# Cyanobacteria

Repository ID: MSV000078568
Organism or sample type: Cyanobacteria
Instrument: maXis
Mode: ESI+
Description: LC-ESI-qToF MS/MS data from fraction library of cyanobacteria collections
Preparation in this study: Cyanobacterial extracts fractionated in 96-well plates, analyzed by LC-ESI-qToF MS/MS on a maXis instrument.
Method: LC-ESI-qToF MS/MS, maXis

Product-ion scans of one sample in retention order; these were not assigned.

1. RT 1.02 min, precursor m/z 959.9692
754.622 (5), 780.805 (5), 959.971 (100)

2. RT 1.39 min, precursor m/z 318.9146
127.051 (8), 152.998 (12), 162.972 (100), 164.976 (11), 165.128 (8), 179.969 (9), 180.986 (29), 203.993 (8), 209.949 (11), 240.986 (80), 241.987 (13), 257.194 (8), 259.005 (12), 259.828 (8), 316.195 (9)

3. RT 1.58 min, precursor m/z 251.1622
109.105 (9), 119.049 (8), 161.918 (7), 164.045 (8), 166.967 (8), 170.912 (7), 171.027 (9), 180.984 (17), 181.124 (9), 183.031 (8), 191.909 (7), 197.125 (8), 198.993 (7), 201.039 (7), 206.091 (9), 209.134 (9), 234.936 (15), 251.161 (100)

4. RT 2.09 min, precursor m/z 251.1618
93.109 (8), 116.004 (5), 125.098 (6), 147.004 (6), 162.970 (6), 171.039 (9), 172.053 (6), 175.111 (6), 180.929 (6), 183.934 (6), 197.986 (6), 199.049 (6), 216.942 (7), 234.900 (6), 235.226 (7), 235.938 (5), 249.152 (7), 251.161 (100)

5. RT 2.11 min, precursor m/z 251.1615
123.078 (6), 153.043 (7), 162.972 (6), 168.033 (6), 180.986 (11), 203.073 (5), 207.098 (5), 216.930 (12), 222.242 (9), 224.905 (5), 224.944 (6), 234.054 (6), 234.938 (6), 241.074 (6), 247.849 (6), 248.068 (6), 251.162 (100)

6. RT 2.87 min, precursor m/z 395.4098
140.143 (16), 141.147 (6), 182.058 (8), 195.062 (8), 201.073 (7), 249.154 (7), 297.960 (6), 312.254 (8), 318.208 (8), 319.125 (7), 319.223 (9), 320.299 (9), 349.344 (9), 395.410 (100)

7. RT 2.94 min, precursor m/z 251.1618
97.992 (6), 131.073 (6), 137.007 (7), 151.841 (6), 156.985 (5), 157.042 (5), 162.979 (5), 168.038 (6), 176.076 (5), 189.025 (5), 205.044 (5), 209.992 (5), 212.085 (6), 212.924 (6), 231.060 (6), 235.935 (5), 249.157 (37), 251.162 (100)

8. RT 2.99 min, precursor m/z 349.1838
113.061 (7), 118.065 (7), 152.079 (8), 194.937 (8), 195.107 (7), 197.055 (10), 213.008 (8), 216.066 (9), 220.055 (9), 230.081 (9), 231.890 (8), 249.163 (7), 251.161 (15), 271.076 (7), 272.011 (7), 273.926 (8), 333.124 (8), 349.183 (100)

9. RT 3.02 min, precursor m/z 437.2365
137.060 (7), 164.926 (7), 211.058 (9), 214.029 (7), 257.284 (8), 276.166 (7), 289.138 (12), 310.056 (8), 323.120 (7), 361.125 (7), 362.122 (9), 370.214 (8), 374.144 (8), 375.036 (8), 386.152 (7), 435.132 (9), 435.232 (8), 437.235 (100)

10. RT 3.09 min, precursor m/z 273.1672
125.082 (3), 136.146 (3), 158.962 (3), 170.082 (3), 179.110 (4), 193.080 (3), 194.092 (5), 194.989 (4), 195.098 (3), 195.939 (4), 196.102 (4), 197.077 (3), 220.069 (3), 224.088 (3), 225.942 (3), 246.097 (4), 271.152 (21), 273.168 (100)

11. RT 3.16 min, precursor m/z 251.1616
72.971 (10), 108.093 (13), 113.046 (10), 135.115 (14), 140.052 (11), 140.071 (10), 177.064 (10), 177.084 (10), 187.069 (10), 192.097 (10), 194.030 (10), 195.085 (11), 205.104 (10), 206.111 (11), 214.073 (10), 224.053 (11), 249.146 (21), 251.161 (100)

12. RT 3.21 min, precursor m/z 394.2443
100.113 (19), 138.091 (8), 140.107 (4), 144.102 (11), 154.122 (7), 170.119 (18), 171.122 (5), 186.149 (8), 188.053 (38), 189.056 (9), 199.180 (8), 205.078 (8), 361.227 (5), 377.242 (11), 377.744 (11), 378.231 (5), 378.734 (5), 394.244 (100)
